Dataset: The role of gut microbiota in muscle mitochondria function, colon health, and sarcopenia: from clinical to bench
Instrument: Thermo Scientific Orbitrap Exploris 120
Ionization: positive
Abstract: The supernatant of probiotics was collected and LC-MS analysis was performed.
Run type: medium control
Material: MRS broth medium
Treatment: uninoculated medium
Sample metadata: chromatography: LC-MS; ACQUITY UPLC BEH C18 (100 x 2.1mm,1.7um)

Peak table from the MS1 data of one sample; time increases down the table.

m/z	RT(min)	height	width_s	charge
827.2	2.86	2.7e6	3	1
813.2	2.86	2.6e6	3	-
827.8	2.86	2.4e6	3	-
253.1	2.86	1.8e6	3	-
239.1	2.86	1.8e6	3	-
811.5	2.86	1.1e6	6	-
72.5	2.86	8.5e5	3	-
811.1	2.86	7.9e5	6	1
444.3	2.86	7.5e5	3	1
74.9	2.86	7.1e5	3	-
841.2	2.86	6.1e5	7	-
223.1	2.86	6.0e5	3	-
514.3	2.86	5.5e5	4	1
150.1	2.87	6.5e6	3	1
391.2	2.87	3.6e6	4	1
842.2	2.87	2.9e6	3	-
856.9	2.87	2.5e6	3	1
841.8	2.87	2.4e6	3	1
856.5	2.87	2.0e6	4	1
842.5	2.87	2.0e6	3	-
871.5	2.87	2.0e6	3	1
218.1	2.87	1.9e6	3	-
857.2	2.87	1.9e6	3	-
285.1	2.87	1.4e6	3	-
871.9	2.87	1.3e6	3	-
826.2	2.87	1.2e6	5	-
886.5	2.87	9.9e5	4	-
840.5	2.87	7.8e5	5	-
855.5	2.87	7.4e5	5	-
208.2	2.87	6.7e5	4	-
668.9	2.87	6.5e5	3	-
324.1	2.87	6.0e5	5	-
855.8	2.87	5.4e5	5	-
658.4	2.87	5.2e5	3	-
871.2	2.88	1.8e6	3	1
886.2	2.88	1.5e6	3	1
197.1	2.88	1.2e6	4	-
885.9	2.88	1.1e6	3	-
202.1	2.88	1.0e6	5	-
165.1	2.88	8.9e5	7	-
900.9	2.88	8.4e5	4	1
900.5	2.88	7.5e5	3	1
658.2	2.88	6.4e5	3	-
669.2	2.88	6.3e5	3	-
870.2	2.88	5.4e5	6	1
427.2	2.89	1.8e6	4	-
428.2	2.89	1.3e6	4	-
901.2	2.89	6.4e5	3	-
304.2	2.90	7.9e6	3	-
139.1	2.90	5.6e6	3	-
138.1	2.90	5.4e6	3	-
305.1	2.90	5.0e6	3	1
421.3	2.90	1.0e6	3	-
915.6	2.90	8.2e5	4	-
289.1	2.91	7.3e6	4	-
311.1	2.91	5.2e6	3	-
287.2	2.91	4.3e6	3	1
282.1	2.91	4.2e6	5	-
116.1	2.91	3.8e6	3	-
1100.6	2.91	2.2e6	3	1
452.2	2.91	2.1e6	3	-
204.0	2.91	1.2e6	3	-
233.2	2.91	1.2e6	3	-
1122.6	2.91	1.1e6	3	1
327.1	2.91	8.2e5	3	-
195.1	2.91	7.5e5	5	-
407.2	2.91	6.8e5	3	1
449.2	2.91	5.3e5	4	-
465.3	2.91	5.1e5	4	-
268.1	2.92	7.2e6	3	1
211.1	2.92	6.9e6	3	-
315.2	2.92	5.1e6	3	-
349.2	2.92	3.1e6	3	-
330.2	2.92	2.4e6	4	-
299.1	2.92	2.1e6	3	-
430.3	2.92	1.9e6	3	-
284.1	2.92	1.5e6	3	-
277.1	2.92	1.4e6	3	-
561.8	2.92	1.4e6	3	1
425.2	2.92	1.2e6	3	1
562.3	2.92	1.1e6	3	1
225.1	2.92	1.0e6	3	-
397.2	2.92	6.8e5	8	-
475.3	2.92	5.6e5	7	-
143.1	2.93	5.0e6	4	-
255.1	2.93	3.3e6	4	-
403.2	2.93	2.2e6	3	1
385.2	2.93	2.0e6	4	1
171.1	2.93	1.9e6	4	-
543.3	2.93	7.8e5	7	1
565.3	2.93	7.3e5	3	-
342.2	2.93	6.2e5	4	-
470.3	2.95	4.9e6	5	1
320.2	2.95	4.0e6	6	1
282.6	2.95	1.1e6	2	-
407.3	2.95	9.1e5	3	1
192.1	2.95	7.8e5	3	-
450.2	2.95	6.8e5	3	1
273.1	2.95	5.8e5	4	-
283.1	2.95	5.6e5	7	-
275.1	2.96	5.0e6	4	-
402.2	2.96	2.7e6	3	-
486.3	2.96	2.2e6	5	1
380.2	2.96	1.8e6	4	-
468.3	2.96	1.6e6	3	1
224.1	2.96	1.2e6	3	-
188.1	2.96	1.1e6	5	-
244.1	2.96	9.2e5	4	-
480.3	2.96	8.3e5	5	-
295.2	2.96	7.9e5	7	-
323.1	2.96	7.4e5	3	-
210.1	2.96	6.5e5	6	-
337.2	2.96	5.9e5	7	-
399.1	2.96	5.3e5	3	-
293.1	2.96	5.1e5	5	-
331.2	2.97	7.9e6	3	1
227.1	2.97	4.6e6	3	-
353.2	2.97	2.9e6	3	1
249.1	2.97	2.9e6	3	1
290.2	2.97	2.9e6	7	-
443.2	2.97	2.7e6	3	1
435.2	2.97	2.3e6	3	1
676.4	2.97	1.8e6	4	1
200.1	2.97	1.6e6	3	-
432.2	2.97	7.7e5	7	-
662.3	2.97	7.6e5	3	-
218.1	2.97	6.8e5	4	-
431.2	2.97	6.7e5	3	-
178.1	2.97	6.2e5	5	-
453.1	2.97	5.9e5	3	1
521.3	2.97	5.7e5	7	-
387.0	2.98	6.5e6	3	1
126.0	2.98	5.4e6	3	1
472.3	2.98	2.8e6	3	1
388.0	2.98	2.7e6	3	-
399.2	2.98	2.1e6	2	1
180.1	2.98	1.7e6	6	-
302.2	2.98	1.2e6	4	-
398.0	2.98	1.1e6	3	-
661.8	2.98	1.0e6	3	1
198.1	2.98	1.0e6	5	-
251.0	2.98	9.3e5	3	-
308.1	2.98	9.0e5	5	-
369.2	2.98	6.5e5	7	-
340.2	2.99	3.6e6	3	1
286.2	2.99	2.2e6	5	-
187.1	2.99	1.7e6	5	-
159.1	2.99	1.6e6	3	1
162.1	2.99	1.4e6	9	-
217.1	2.99	1.4e6	5	-
376.2	2.99	1.1e6	3	-
361.2	2.99	9.7e5	8	1
326.1	2.99	8.5e5	4	-
773.1	2.99	6.6e5	3	-
499.3	2.99	6.5e5	3	1
345.2	2.99	6.4e5	4	-
199.1	2.99	6.2e5	7	-
458.3	2.99	5.5e5	5	-
439.2	2.99	5.3e5	5	-
169.1	3.00	4.6e6	3	1
692.3	3.00	2.9e6	3	1
223.1	3.00	2.4e6	3	-
619.3	3.00	1.1e6	3	1
263.1	3.00	7.9e5	4	-
423.1	3.00	7.0e5	2	-
417.2	3.00	6.6e5	4	-
597.3	3.00	6.2e5	3	1
753.4	3.00	6.0e5	3	-
513.3	3.00	6.0e5	4	-
613.4	3.00	5.9e5	3	-
442.3	3.00	5.8e5	15	-
291.2	3.00	5.3e5	6	-
351.2	3.01	6.4e6	5	-
289.1	3.01	6.0e6	3	-
182.1	3.01	5.8e6	3	-
300.1	3.01	5.5e6	3	1
553.3	3.01	5.3e6	5	1
377.2	3.01	4.3e6	6	1
148.1	3.01	3.1e6	3	-
357.2	3.01	2.9e6	3	1
294.2	3.01	2.9e6	5	-
387.2	3.01	2.8e6	5	1
316.2	3.01	2.1e6	5	-
347.2	3.01	2.0e6	3	-
429.2	3.01	1.9e6	3	1
317.2	3.01	1.9e6	5	1
698.4	3.01	1.6e6	5	1
298.1	3.01	1.6e6	3	-
466.2	3.01	1.3e6	3	1
535.3	3.01	9.9e5	3	1
350.2	3.01	9.8e5	5	-
253.1	3.01	9.6e5	3	-
339.2	3.01	9.4e5	3	-
370.2	3.01	9.0e5	4	-
675.4	3.01	8.3e5	7	-
409.2	3.01	8.2e5	3	1
626.3	3.01	7.7e5	3	-
533.3	3.01	7.7e5	3	1
723.4	3.01	6.8e5	5	1
720.4	3.01	6.2e5	3	1
